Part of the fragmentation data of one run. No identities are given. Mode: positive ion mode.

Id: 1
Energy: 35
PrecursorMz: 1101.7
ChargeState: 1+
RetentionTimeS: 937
339.2; 43 / 391.2; 35
485.3; 188 / 486.3; 87
504.2; 62 / 607.2; 121
647.3; 282 / 665.3; 999
745.3; 40 / 834.4; 34
891.4; 52 / 892.5; 50
970.4; 34 / 988.6; 36
1043.4; 201 / 1073.5; 31
1083.6; 334

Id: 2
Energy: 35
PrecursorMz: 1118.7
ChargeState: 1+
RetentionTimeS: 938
311.6; 185 / 510.0; 583
578.3; 236 / 667.5; 262
722.0; 371 / 854.1; 894
932.3; 291 / 962.9; 284
986.5; 530 / 1037.4; 999

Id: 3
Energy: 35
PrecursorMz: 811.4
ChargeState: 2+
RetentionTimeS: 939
666.1; 94 / 680.1; 446
681.1; 75 / 722.7; 122
728.0; 39 / 736.6; 999
737.5; 209 / 788.2; 170
789.0; 60 / 793.3; 43
794.0; 38 / 994.3; 31
1065.4; 56 / 1066.5; 42
1164.5; 124 / 1165.5; 124
1166.6; 51 / 1221.6; 50
1222.6; 44

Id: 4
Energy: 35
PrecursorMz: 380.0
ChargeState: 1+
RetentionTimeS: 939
312.0; 999

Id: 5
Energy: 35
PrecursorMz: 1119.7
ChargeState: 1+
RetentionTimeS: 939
627.3; 177 / 642.1; 851
850.5; 460 / 897.6; 999
985.9; 421 / 1036.7; 231
1044.7; 324 / 1075.2; 383

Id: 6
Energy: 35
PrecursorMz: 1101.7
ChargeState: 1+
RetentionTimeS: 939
339.3; 52 / 485.2; 194
486.2; 68 / 504.2; 43
598.3; 41 / 607.4; 109
632.4; 40 / 647.3; 329
665.3; 999 / 745.2; 55
891.5; 55 / 892.4; 57
970.5; 72 / 988.5; 30
1043.5; 132 / 1083.6; 288

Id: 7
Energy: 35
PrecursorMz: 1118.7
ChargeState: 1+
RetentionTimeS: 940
357.4; 316 / 494.2; 103
510.4; 238 / 535.2; 203
558.6; 145 / 609.3; 234
626.5; 999 / 682.0; 234
726.3; 89 / 835.1; 217
839.2; 309 / 854.1; 557
1100.3; 256

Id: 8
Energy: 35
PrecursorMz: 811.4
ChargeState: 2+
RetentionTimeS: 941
666.1; 136 / 667.0; 55
680.1; 648 / 681.0; 122
722.7; 161 / 728.2; 64
736.4; 434 / 737.0; 999
737.8; 36 / 787.9; 91
788.6; 222 / 793.3; 81
793.9; 78 / 801.8; 57
994.4; 39 / 1065.6; 74
1066.5; 72 / 1164.6; 178
1165.6; 194 / 1166.6; 59
1221.6; 57 / 1222.6; 75

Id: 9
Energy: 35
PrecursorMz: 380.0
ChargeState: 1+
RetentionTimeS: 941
312.0; 999

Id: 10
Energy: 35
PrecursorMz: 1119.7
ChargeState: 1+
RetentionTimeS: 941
511.2; 886 / 547.4; 662
626.1; 181 / 722.6; 999
736.4; 565 / 855.2; 711
865.4; 505 / 930.6; 388
963.5; 475 / 987.8; 393
1041.0; 445

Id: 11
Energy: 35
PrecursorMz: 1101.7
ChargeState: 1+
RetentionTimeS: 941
339.3; 56 / 391.2; 34
485.3; 120 / 486.3; 73
504.3; 68 / 607.2; 99
647.2; 307 / 665.2; 999
745.2; 40 / 834.0; 36
859.4; 34 / 891.4; 62
892.3; 42 / 970.5; 67
988.5; 41 / 1043.5; 226
1083.6; 264

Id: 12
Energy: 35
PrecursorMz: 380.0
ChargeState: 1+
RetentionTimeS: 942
312.0; 999

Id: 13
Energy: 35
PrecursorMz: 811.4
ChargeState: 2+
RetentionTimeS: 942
666.3; 128 / 667.1; 37
680.2; 523 / 680.9; 152
722.9; 158 / 727.9; 49
736.7; 999 / 737.5; 286
788.3; 202 / 789.1; 50
793.3; 67 / 794.0; 63
801.7; 39 / 994.5; 48
995.5; 34 / 1065.5; 51
1066.5; 57 / 1164.6; 134
1165.6; 133 / 1166.6; 61
1221.6; 49 / 1222.5; 76

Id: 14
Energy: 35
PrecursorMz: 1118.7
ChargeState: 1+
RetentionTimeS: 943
624.2; 334 / 626.4; 999
848.1; 251 / 986.5; 135

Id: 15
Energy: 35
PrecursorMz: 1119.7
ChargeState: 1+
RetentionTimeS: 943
500.2; 999 / 609.3; 613
920.5; 883

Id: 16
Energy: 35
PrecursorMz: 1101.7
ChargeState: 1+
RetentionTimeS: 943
339.2; 49 / 372.3; 30
391.2; 43 / 485.3; 161
486.3; 87 / 504.3; 30
607.4; 105 / 647.3; 283
665.3; 999 / 834.5; 33
891.3; 73 / 892.4; 36
970.5; 49 / 988.4; 35
1043.5; 172 / 1073.6; 39
1083.6; 249

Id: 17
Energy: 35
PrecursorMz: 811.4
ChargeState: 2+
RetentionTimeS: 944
666.1; 104 / 667.0; 33
680.2; 455 / 681.1; 83
722.8; 106 / 723.5; 31
728.1; 47 / 736.7; 999
737.5; 180 / 788.0; 69
788.6; 110 / 793.4; 76
801.8; 33 / 1065.6; 51
1066.6; 48 / 1164.5; 110
1165.6; 95 / 1166.6; 45
1221.6; 34 / 1222.5; 41

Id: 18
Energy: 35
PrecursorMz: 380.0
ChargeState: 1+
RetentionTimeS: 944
311.9; 999

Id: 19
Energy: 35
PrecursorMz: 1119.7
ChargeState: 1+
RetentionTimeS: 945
841.9; 568 / 929.0; 510
933.1; 499 / 986.2; 999
987.7; 734 / 1090.5; 674

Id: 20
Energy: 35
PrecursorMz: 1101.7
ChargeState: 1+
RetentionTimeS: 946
339.2; 59 / 485.3; 168
486.3; 70 / 504.4; 36
514.2; 35 / 598.3; 46
607.3; 121 / 632.6; 36
647.3; 262 / 665.3; 999
891.4; 56 / 892.3; 84
970.5; 66 / 988.5; 38
1043.4; 191 / 1083.6; 281

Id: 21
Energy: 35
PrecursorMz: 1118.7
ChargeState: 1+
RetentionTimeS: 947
541.1; 188 / 783.4; 547
1091.8; 999

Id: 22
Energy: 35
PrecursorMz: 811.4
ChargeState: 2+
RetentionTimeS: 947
666.2; 127 / 667.0; 37
679.8; 201 / 680.5; 365
722.7; 146 / 728.0; 56
736.7; 999 / 737.5; 256
788.5; 277 / 793.1; 56
794.0; 44 / 801.8; 65
994.4; 41 / 1065.6; 57
1066.6; 40 / 1164.6; 150
1165.6; 117 / 1166.5; 59
1221.5; 60 / 1222.6; 56

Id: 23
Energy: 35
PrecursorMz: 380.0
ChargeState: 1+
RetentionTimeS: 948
311.9; 999

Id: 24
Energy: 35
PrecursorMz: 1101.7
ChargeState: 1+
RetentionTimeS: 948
339.2; 38 / 372.4; 40
391.3; 39 / 485.3; 184
486.4; 75 / 504.2; 48
598.3; 36 / 607.3; 66
647.3; 231 / 665.2; 999
745.3; 47 / 873.4; 34
892.1; 71 / 970.6; 38
988.5; 61 / 1043.5; 193
1083.6; 285

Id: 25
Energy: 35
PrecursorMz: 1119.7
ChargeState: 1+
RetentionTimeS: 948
649.8; 999 / 957.3; 344

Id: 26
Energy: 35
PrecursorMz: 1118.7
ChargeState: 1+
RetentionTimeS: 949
667.5; 272 / 776.0; 388
857.1; 529 / 876.1; 228
1084.0; 132 / 1102.1; 999

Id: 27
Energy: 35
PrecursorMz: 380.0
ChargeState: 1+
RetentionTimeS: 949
311.9; 999

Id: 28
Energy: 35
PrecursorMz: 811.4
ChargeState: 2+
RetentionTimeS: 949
666.2; 114 / 667.1; 40
679.8; 189 / 680.4; 437
722.7; 153 / 723.6; 43
728.6; 37 / 736.7; 999
737.5; 253 / 788.2; 167
789.1; 74 / 793.6; 69
802.0; 49 / 994.4; 38
995.5; 36 / 1065.5; 55
1066.5; 39 / 1164.5; 123
1165.6; 138 / 1166.6; 46
1221.7; 42 / 1222.6; 59

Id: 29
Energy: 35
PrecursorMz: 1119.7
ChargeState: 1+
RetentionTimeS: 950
768.8; 999 / 886.2; 658
939.6; 530

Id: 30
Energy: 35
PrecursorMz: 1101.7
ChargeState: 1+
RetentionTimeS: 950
339.2; 44 / 372.3; 33
391.4; 31 / 485.3; 141
486.2; 56 / 504.4; 40
536.2; 30 / 598.4; 32
607.3; 70 / 632.3; 31
647.3; 318 / 665.3; 999
891.5; 106 / 892.5; 62
970.6; 72 / 988.5; 41
1043.5; 190 / 1083.7; 275

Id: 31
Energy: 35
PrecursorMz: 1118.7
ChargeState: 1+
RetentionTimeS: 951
1072.5; 864 / 1082.2; 999
1089.7; 261 / 1091.9; 438
1100.2; 778

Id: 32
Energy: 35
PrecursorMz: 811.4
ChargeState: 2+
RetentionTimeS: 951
666.2; 142 / 667.1; 31
680.2; 440 / 681.0; 101
722.7; 106 / 727.7; 37
736.7; 999 / 737.4; 172
738.0; 37 / 787.9; 96
788.6; 122 / 793.7; 69
994.6; 39 / 1065.4; 48
1066.5; 55 / 1164.5; 104
1165.6; 128 / 1166.6; 36
1221.5; 53 / 1222.6; 50

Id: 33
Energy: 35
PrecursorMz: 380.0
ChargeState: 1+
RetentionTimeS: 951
312.0; 999

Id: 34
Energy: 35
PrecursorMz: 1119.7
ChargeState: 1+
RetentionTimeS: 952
602.6; 208 / 736.5; 145
913.0; 999

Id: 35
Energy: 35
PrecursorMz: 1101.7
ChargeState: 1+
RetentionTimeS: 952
339.2; 58 / 485.3; 167
486.4; 63 / 504.3; 50
598.3; 33 / 607.3; 106
647.3; 321 / 665.3; 999
745.2; 37 / 891.4; 81
892.4; 37 / 970.5; 66
988.4; 47 / 1043.4; 241
1073.6; 30 / 1083.6; 293

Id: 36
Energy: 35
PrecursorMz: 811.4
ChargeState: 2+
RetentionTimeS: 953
666.1; 193 / 667.0; 37
680.1; 699 / 681.0; 151
722.7; 171 / 723.5; 57
727.5; 57 / 736.3; 702
737.0; 999 / 788.1; 300
789.0; 101 / 793.2; 102
794.1; 60 / 801.7; 63
1065.6; 102 / 1066.5; 75
1164.6; 219 / 1165.6; 179
1166.5; 54 / 1221.6; 82
1222.5; 80 / 1223.7; 36

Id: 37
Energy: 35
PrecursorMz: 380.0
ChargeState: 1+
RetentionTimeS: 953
311.9; 999

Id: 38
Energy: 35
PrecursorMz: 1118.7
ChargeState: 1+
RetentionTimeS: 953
502.4; 999 / 1029.6; 858

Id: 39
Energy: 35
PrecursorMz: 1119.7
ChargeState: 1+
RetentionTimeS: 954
618.3; 692 / 927.8; 542
987.7; 999 / 1102.1; 284

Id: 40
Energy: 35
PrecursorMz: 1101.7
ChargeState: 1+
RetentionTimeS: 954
339.2; 66 / 485.3; 159
486.3; 75 / 504.2; 69
514.3; 42 / 607.3; 90
632.3; 34 / 637.3; 35
647.3; 336 / 665.3; 999
891.3; 62 / 892.4; 69
970.5; 60 / 988.4; 42
1043.4; 194 / 1083.5; 301

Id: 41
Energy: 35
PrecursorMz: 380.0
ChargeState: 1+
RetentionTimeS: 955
312.0; 999

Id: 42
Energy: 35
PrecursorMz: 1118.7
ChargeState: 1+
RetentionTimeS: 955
519.2; 999 / 973.6; 908
1021.9; 214 / 1075.8; 330

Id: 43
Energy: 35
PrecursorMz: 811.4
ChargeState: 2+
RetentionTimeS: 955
666.2; 169 / 679.8; 322
680.5; 476 / 722.7; 191
723.5; 36 / 728.0; 68
736.3; 555 / 737.0; 999
788.3; 255 / 789.0; 55
793.2; 90 / 793.9; 72
802.1; 52 / 994.4; 59
995.5; 37 / 1065.4; 73
1066.5; 80 / 1164.5; 176
1165.5; 151 / 1166.6; 63
1221.6; 69 / 1222.6; 64

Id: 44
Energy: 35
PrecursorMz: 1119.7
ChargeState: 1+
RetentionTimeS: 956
627.4; 335 / 838.2; 999

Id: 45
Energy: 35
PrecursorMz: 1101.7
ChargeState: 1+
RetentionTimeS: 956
339.2; 49 / 391.3; 31
485.3; 130 / 486.3; 102
504.3; 31 / 607.3; 104
647.3; 274 / 665.3; 999
745.2; 41 / 875.4; 39
891.4; 62 / 892.3; 53
970.5; 59 / 988.5; 31
1043.4; 177 / 1083.5; 291

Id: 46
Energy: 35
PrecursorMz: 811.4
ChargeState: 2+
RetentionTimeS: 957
308.2; 36 / 665.8; 65
666.6; 113 / 680.1; 587
681.0; 133 / 722.4; 68
723.1; 94 / 728.6; 35
736.3; 692 / 737.0; 999
788.1; 244 / 788.9; 58
793.5; 107 / 801.8; 81
994.4; 48 / 1065.5; 86
1066.5; 59 / 1164.5; 210
1165.6; 190 / 1221.6; 113
1222.5; 70 / 1223.5; 33

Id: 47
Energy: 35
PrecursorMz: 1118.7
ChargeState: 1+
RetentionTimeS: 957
525.4; 148 / 653.2; 236
828.6; 307 / 986.6; 780
987.6; 357 / 1045.5; 999
1050.4; 691 / 1092.1; 839

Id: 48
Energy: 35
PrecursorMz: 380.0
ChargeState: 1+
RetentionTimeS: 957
312.0; 999

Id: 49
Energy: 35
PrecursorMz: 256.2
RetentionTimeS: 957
239.2; 999

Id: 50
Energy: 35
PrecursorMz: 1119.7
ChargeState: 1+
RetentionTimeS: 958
774.2; 486 / 848.5; 999
877.5; 218 / 1075.6; 302

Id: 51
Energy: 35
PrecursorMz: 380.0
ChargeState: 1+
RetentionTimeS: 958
312.0; 999

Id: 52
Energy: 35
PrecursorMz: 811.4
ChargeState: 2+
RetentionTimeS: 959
666.2; 193 / 667.1; 32
679.8; 200 / 680.5; 457
681.5; 47 / 722.8; 171
727.7; 59 / 736.5; 436
737.1; 999 / 787.9; 71
788.6; 183 / 793.3; 54
793.9; 69 / 801.7; 55
995.5; 37 / 1065.4; 64
1066.5; 81 / 1164.5; 151
1165.6; 160 / 1166.6; 48
1221.6; 42 / 1222.6; 83

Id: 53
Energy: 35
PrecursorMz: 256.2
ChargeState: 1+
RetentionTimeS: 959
239.2; 999

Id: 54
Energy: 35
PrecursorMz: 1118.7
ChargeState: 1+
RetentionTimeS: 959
954.4; 379 / 990.3; 999
1019.8; 849

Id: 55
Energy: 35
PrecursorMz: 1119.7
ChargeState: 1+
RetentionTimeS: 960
332.9; 177 / 893.5; 140
1066.4; 999 / 1069.8; 632

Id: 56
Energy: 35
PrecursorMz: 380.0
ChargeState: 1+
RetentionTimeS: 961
311.9; 999

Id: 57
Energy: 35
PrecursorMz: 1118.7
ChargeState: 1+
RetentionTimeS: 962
649.3; 607 / 841.5; 999

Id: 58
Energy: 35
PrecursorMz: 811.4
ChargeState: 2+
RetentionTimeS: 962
666.1; 152 / 679.8; 179
680.5; 527 / 681.3; 48
722.7; 167 / 723.6; 41
728.2; 65 / 736.7; 999
737.5; 381 / 788.3; 242
789.1; 62 / 793.7; 112
794.6; 35 / 802.1; 102
995.4; 36 / 1065.5; 83
1066.5; 86 / 1164.6; 104
1165.5; 217 / 1166.7; 80
1221.5; 42 / 1222.6; 71

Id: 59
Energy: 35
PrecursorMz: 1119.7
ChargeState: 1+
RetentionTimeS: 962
412.9; 493 / 500.5; 326
1092.4; 211 / 1107.6; 999

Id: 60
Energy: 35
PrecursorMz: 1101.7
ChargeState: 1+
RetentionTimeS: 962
339.2; 47 / 391.3; 30
485.2; 191 / 486.3; 92
504.3; 65 / 607.4; 115
647.3; 278 / 665.3; 999
745.2; 35 / 834.2; 30
891.3; 47 / 892.2; 53
970.5; 51 / 1043.5; 174
1083.6; 272

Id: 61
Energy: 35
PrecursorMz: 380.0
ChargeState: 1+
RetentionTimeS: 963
312.0; 999

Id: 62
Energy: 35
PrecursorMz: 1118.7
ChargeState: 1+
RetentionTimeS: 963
339.6; 786 / 499.1; 999
666.3; 375 / 1101.4; 837

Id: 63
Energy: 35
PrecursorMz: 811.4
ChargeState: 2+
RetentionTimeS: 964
665.8; 54 / 666.5; 106
680.2; 464 / 681.0; 121
722.7; 102 / 723.6; 47
728.0; 58 / 736.7; 999
737.5; 188 / 788.2; 151
789.0; 54 / 793.3; 63
793.9; 35 / 794.6; 32
801.8; 40 / 1065.6; 59
1066.5; 57 / 1164.5; 114
1165.5; 162 / 1166.5; 48
1221.6; 36 / 1222.6; 55

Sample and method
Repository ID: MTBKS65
